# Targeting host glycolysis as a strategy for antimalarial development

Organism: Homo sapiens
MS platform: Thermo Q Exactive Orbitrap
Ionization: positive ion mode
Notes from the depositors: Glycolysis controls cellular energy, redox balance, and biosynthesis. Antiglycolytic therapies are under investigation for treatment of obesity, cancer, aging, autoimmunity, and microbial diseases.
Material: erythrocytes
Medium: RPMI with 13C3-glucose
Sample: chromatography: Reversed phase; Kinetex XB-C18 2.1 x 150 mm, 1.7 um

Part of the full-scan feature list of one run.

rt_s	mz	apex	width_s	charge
67	484.939	3.3e5	3	-
67	822.878	3.2e5	3	-
67	315.018	4.0e7	4	1
67	299.044	4.0e7	4	1
67	283.070	9.6e6	4	1
67	383.005	7.6e6	3	1
67	398.979	5.2e6	3	1
67	367.032	4.8e6	3	1
67	450.993	4.3e6	3	1
67	466.967	3.3e6	3	1
67	435.019	2.2e6	4	1
67	518.981	1.8e6	3	1
67	351.058	1.7e6	3	1
67	129.066	1.2e6	3	-
67	482.941	9.7e5	3	-
67	503.007	8.7e5	3	-
67	727.048	7.4e5	3	-
67	419.045	6.8e5	3	-
67	711.074	6.7e5	3	-
67	627.112	6.6e5	3	-
67	795.035	4.6e5	3	-
67	192.015	4.5e5	3	-
67	207.989	4.5e5	3	-
67	570.994	4.4e5	3	-
67	743.022	4.3e5	3	-
67	440.964	3.6e5	3	-
67	695.100	3.4e5	3	-
67	811.009	3.4e5	3	-
67	319.013	3.3e5	3	-
67	779.061	3.3e5	3	-
67	863.022	3.3e5	3	-
68	643.086	1.0e6	3	1
68	659.060	7.8e5	3	-
68	281.056	7.1e5	5	-
68	543.151	7.0e5	4	-
68	152.022	5.4e5	4	-
68	242.079	3.7e5	5	-
69	277.062	2.6e8	5	1
69	261.088	1.1e8	6	1
69	104.108	1.4e7	8	1
69	170.033	6.1e6	4	1
69	175.119	6.1e6	8	1
69	575.099	4.1e6	3	1
69	591.073	3.2e6	4	1
69	537.143	3.1e6	4	1
69	559.125	2.6e6	3	1
69	207.014	2.1e6	3	-
69	222.988	2.0e6	3	-
69	156.077	1.8e6	14	-
69	553.117	1.7e6	3	1
69	179.129	1.6e6	4	2
69	521.169	1.6e6	3	1
69	775.242	1.3e6	3	-
69	154.059	1.2e6	4	-
69	136.048	1.1e6	4	-
69	759.268	1.1e6	3	-
69	797.223	9.9e5	3	-
69	835.180	8.0e5	2	-
69	813.198	7.5e5	3	-
69	191.041	6.8e5	3	-
69	819.206	5.4e5	3	-
69	192.999	5.2e5	3	-
69	69.265	4.9e5	6	-
69	851.153	4.7e5	3	-
69	265.112	4.6e5	12	-
69	233.079	4.5e5	14	-
69	781.249	4.1e5	3	-
69	110.072	4.0e5	15	-
69	198.124	3.7e5	9	-
69	239.106	6.0e8	4	1
69	477.205	8.9e7	3	1
69	385.175	2.9e7	2	1
69	162.113	1.6e7	3	1
69	515.161	1.4e7	3	1
69	499.187	9.0e6	4	1
69	715.304	7.1e6	3	1
69	185.033	5.6e6	3	-
69	737.286	5.0e6	3	1
69	169.059	3.8e6	3	-
69	240.104	3.8e6	4	-
69	753.260	2.2e6	3	1
69	76.040	2.0e6	5	-
69	371.196	1.5e6	3	-
69	407.157	1.4e6	3	-
69	185.129	8.2e5	3	-
69	99.093	8.0e5	3	-
69	413.218	7.1e5	3	-
69	292.017	7.0e5	3	-
69	171.017	6.7e5	4	-
69	151.048	6.6e5	3	-
69	295.026	6.3e5	5	-
69	206.152	5.7e5	3	-
69	152.038	5.5e5	4	-
69	184.095	5.0e5	6	-
69	99.513	4.6e5	6	-
69	187.031	4.3e5	3	-
69	293.026	4.2e5	4	-
69	791.216	4.0e5	3	-
69	214.141	4.0e5	2	-
69	152.032	3.7e5	4	-
69	221.095	3.3e5	3	-
70	147.077	7.2e7	3	1
70	130.050	5.1e7	3	1
70	79.022	3.1e7	3	-
70	156.042	1.3e7	3	-
70	120.066	1.0e7	3	-
70	90.056	9.8e6	4	1
70	133.061	7.4e6	4	1
70	140.068	7.4e6	3	-
70	84.045	7.2e6	5	1
70	106.050	6.0e6	4	-
70	129.066	5.4e6	4	1
70	176.103	3.4e6	3	-
70	159.077	3.1e6	3	-
70	102.056	2.7e6	6	-
70	371.160	2.5e6	3	-
70	114.067	2.4e6	4	-
70	296.066	2.2e6	3	-
70	370.164	2.0e6	3	-
70	101.072	1.6e6	4	-
70	280.092	1.3e6	3	-
70	530.116	1.1e6	4	1
70	242.642	1.1e6	4	-
70	358.164	8.7e5	2	-
70	88.040	8.7e5	4	-
70	87.056	7.8e5	4	-
70	214.059	7.7e5	3	-
70	230.114	6.9e5	4	-
70	155.043	6.4e5	4	-
70	533.125	5.5e5	4	-
70	93.066	5.0e5	3	-
70	198.085	4.7e5	4	-
70	344.149	4.1e5	3	-
70	113.072	3.8e5	4	-
70	173.129	3.6e5	4	-
70	116.035	3.5e5	4	-
71	132.077	1.6e8	4	1
71	74.061	8.0e6	5	-
71	258.110	7.6e6	3	1
71	133.080	7.4e6	4	1
71	146.118	6.7e6	4	1
71	370.176	3.2e6	4	1
71	138.055	2.1e6	2	-
71	133.074	1.9e6	4	-
71	83.061	1.8e6	4	-
71	184.074	1.5e6	3	-
71	86.061	1.2e6	5	-
71	126.022	1.2e6	3	-
71	114.056	7.8e5	4	-
71	104.071	7.5e5	4	-
71	148.004	5.5e5	2	-
71	191.104	5.1e5	12	-
71	371.102	5.1e5	4	-
71	472.081	5.1e5	4	-
71	323.145	4.4e5	3	-
71	348.112	4.0e5	3	-
71	166.053	3.3e5	3	-
71	118.087	1.9e8	4	1
71	206.063	4.0e7	3	1
71	203.053	3.6e7	3	1
71	222.037	1.4e7	3	1
71	219.027	1.3e7	3	1
71	386.126	3.5e6	3	-
71	249.156	3.5e6	3	-
71	160.097	2.5e6	3	-
71	389.136	1.9e6	3	-
71	113.108	1.8e6	6	-
71	444.162	1.8e6	3	-
71	383.116	1.7e6	3	-
71	441.152	1.6e6	4	-
71	417.056	1.4e6	3	-
71	201.108	1.4e6	3	-
71	146.081	1.3e6	3	-
71	198.097	1.3e6	3	-
71	235.165	1.3e6	3	-
71	85.029	1.2e6	3	-
71	320.599	1.0e6	3	-
71	263.074	9.3e5	3	-
71	293.086	8.5e5	3	-
71	297.013	8.3e5	3	-
71	119.084	7.7e5	3	-
71	145.050	7.7e5	3	-
71	291.581	7.6e5	3	-
71	420.066	7.6e5	3	-
71	294.004	7.2e5	3	-
71	296.010	6.7e5	3	-
71	299.020	6.5e5	3	-
71	109.102	6.3e5	4	-
71	205.069	6.2e5	3	-
71	122.027	6.1e5	2	-
71	322.104	6.1e5	3	-
71	279.048	6.0e5	3	-
71	475.091	5.6e5	4	-
71	414.046	5.6e5	3	-
71	208.078	5.5e5	3	-
71	319.094	5.3e5	3	-
71	86.033	5.0e5	3	-
71	180.087	4.6e5	3	-
71	329.585	4.6e5	3	-
71	201.550	4.4e5	3	-
71	183.097	4.0e5	3	-
71	136.062	3.8e5	4	-
71	97.029	3.8e5	3	-
71	102.092	3.5e5	4	-
71	312.610	3.3e5	3	-
71	100.039	3.3e5	3	-
71	127.039	3.3e5	3	-
71	99.045	3.2e5	4	-
72	116.071	7.6e7	3	1
72	131.118	9.1e6	6	1
72	70.066	5.6e6	3	-
72	81.018	1.6e6	4	-
72	354.170	1.2e6	3	-
72	175.108	6.3e5	3	-
72	151.112	4.1e5	4	-
72	163.076	3.9e5	4	-
72	233.982	3.9e5	3	-
72	136.022	3.5e5	4	-
72	144.102	3.4e7	3	1
72	149.024	2.2e6	5	-
72	114.092	2.0e6	6	-
72	186.113	1.7e6	4	-
72	244.079	1.4e6	3	-
72	158.962	1.2e6	5	-
72	128.951	6.7e5	5	-
72	159.113	6.7e5	6	-
72	113.964	6.6e5	4	-
72	186.957	3.5e5	4	-
73	204.123	3.2e7	4	1
73	72.082	2.2e7	3	1
73	160.133	1.1e7	5	1
73	148.061	7.9e6	7	-
73	134.027	6.5e6	3	-
73	100.076	6.2e6	6	-
73	230.096	5.6e6	3	-
73	192.160	4.2e6	4	-
73	203.139	2.0e6	5	-
73	246.091	1.3e6	3	-
73	188.128	1.1e6	5	-
73	386.160	6.5e5	4	-
74	79.022	2.7e9	5	-
74	86.097	7.2e7	3	1
74	182.081	3.4e7	2	1
74	123.056	2.7e7	3	1
74	150.059	2.3e7	3	-
74	241.155	2.0e7	3	1
74	136.076	1.3e7	3	-
74	229.155	1.2e7	3	1
74	218.139	9.0e6	3	-
74	165.055	8.0e6	2	-
74	123.044	5.1e6	3	-
74	133.032	4.7e6	3	-
74	375.224	2.8e6	3	-
74	104.054	2.5e6	3	-
74	262.129	2.0e6	4	-
74	262.165	1.9e6	2	-
74	215.139	1.0e6	2	-
74	189.124	7.8e5	3	-
74	69.071	6.6e5	3	-
74	219.134	6.3e5	2	-
74	79.022	2.4e9	3	-
74	132.102	2.2e8	3	1
74	81.018	1.3e8	8	-
74	157.035	1.3e8	4	-
74	101.004	4.4e7	4	1
74	116.978	4.2e6	4	-
74	137.002	3.7e6	4	-
74	210.116	3.7e6	3	-
74	179.017	2.9e6	4	-
74	890.823	2.5e6	3	-
74	507.355	2.2e6	3	-
74	890.943	1.5e6	3	-
74	719.142	9.6e5	4	-
74	146.986	6.8e5	3	-
75	166.087	7.8e6	8	1
75	120.081	6.9e6	8	-
75	414.216	3.4e6	4	-
75	890.648	3.0e6	3	-
75	188.071	3.0e6	11	-
75	890.707	2.8e6	3	-
75	890.880	2.5e6	4	-
75	890.765	2.5e6	3	-
75	205.098	2.1e6	7	-
75	840.443	1.8e6	6	-
75	145.988	1.3e6	4	-
75	794.056	1.2e6	6	-
75	176.009	1.1e6	3	-
75	794.686	1.0e6	6	-
75	398.242	1.0e6	3	-
75	755.102	9.3e5	4	-
75	795.001	8.8e5	6	-
75	793.314	7.0e5	5	-
75	157.515	5.6e5	12	-
76	79.022	2.1e9	3	-
76	721.288	9.2e6	8	-
76	841.335	7.8e6	8	-
76	797.318	4.6e6	8	-
76	376.260	4.4e6	10	1
76	721.051	3.1e6	4	-
76	756.704	1.5e6	6	-
76	840.335	1.3e6	8	-
76	658.874	1.3e6	6	-
76	687.913	1.2e6	6	-
76	797.584	1.1e6	4	-
76	754.254	1.1e6	5	-
76	840.224	7.9e5	8	-
76	756.600	6.2e5	3	-
76	797.054	8.1e6	9	-
76	721.192	8.1e6	9	-
76	797.160	7.5e6	9	-
76	757.402	7.1e6	9	-
76	757.502	4.6e6	8	-
76	841.614	2.6e6	8	2
76	689.322	1.3e6	4	-
76	756.403	1.3e6	3	-
76	796.264	1.1e6	9	-
76	686.410	1.1e6	5	-
76	796.213	1.1e6	8	-
76	842.058	1.0e6	6	-
76	837.104	9.9e5	3	-
76	687.732	9.4e5	4	2
76	755.252	9.3e5	6	-
76	719.052	6.0e5	4	-
76	659.482	5.4e5	4	-
76	692.049	4.9e5	4	-
77	757.302	8.3e6	8	-
77	797.265	5.3e6	8	-
77	658.612	4.1e6	9	-
77	796.896	4.1e6	8	1
77	841.112	4.1e6	8	3
77	658.829	2.4e6	8	-
77	722.098	2.3e6	5	-
77	721.858	1.8e6	7	-
77	841.001	1.8e6	9	1
77	757.652	1.6e6	8	2
77	756.502	1.4e6	9	-
77	688.869	1.4e6	5	-
77	757.704	1.4e6	8	2
77	758.102	1.2e6	9	-
77	757.904	1.1e6	8	-
77	720.524	1.1e6	6	-
77	721.622	1.1e6	9	3
77	794.946	9.8e5	6	-
77	796.423	9.5e5	10	-
77	684.684	8.9e5	6	-
77	725.003	8.8e5	8	-
77	842.447	8.7e5	5	-
77	721.670	8.2e5	9	-
77	794.526	8.1e5	4	-
77	724.952	6.9e5	5	-
77	793.361	6.7e5	5	-
77	757.252	7.7e6	9	-
77	797.213	7.6e6	8	-
77	757.152	6.2e6	8	1
77	757.453	5.5e6	9	-
77	721.479	4.0e6	9	-
77	796.843	3.5e6	7	-
77	841.669	1.9e6	11	-
77	758.002	1.7e6	8	-
77	758.051	1.7e6	5	-
77	687.861	1.5e6	7	-
77	842.333	1.5e6	6	-
77	689.231	1.4e6	5	-
77	797.792	1.3e6	8	-
77	720.717	1.3e6	8	-
77	687.778	1.3e6	8	2
77	798.000	1.3e6	11	-
77	755.051	1.1e6	6	-
77	795.317	1.0e6	6	-
77	721.005	1.0e6	11	-
77	718.950	6.5e5	4	-
78	721.145	6.5e6	6	1
78	721.384	6.2e6	9	-
78	841.168	5.3e6	9	3
78	842.227	1.1e6	5	-
78	753.552	1.0e6	4	-
78	794.740	1.0e6	9	-
78	796.532	8.9e5	4	-
78	839.059	6.8e5	3	-
78	719.381	6.5e5	3	-
79	797.107	1.0e7	8	1
79	688.503	7.3e6	8	-
79	757.202	7.1e6	8	-
79	688.548	6.5e6	8	-
79	688.412	6.1e6	4	-
79	688.594	5.9e6	9	-
79	721.528	3.7e6	8	-
79	658.656	3.7e6	8	-
79	688.366	3.4e6	9	-
79	757.052	3.2e6	8	2
79	797.424	3.0e6	6	-
79	658.525	2.9e6	9	-
79	797.371	2.9e6	8	-
79	658.437	1.6e6	8	-
79	720.427	1.6e6	7	-
79	796.317	1.6e6	8	-
79	722.002	1.5e6	8	-
79	721.810	1.3e6	7	3
79	838.942	1.1e6	8	-
79	794.845	1.1e6	7	-
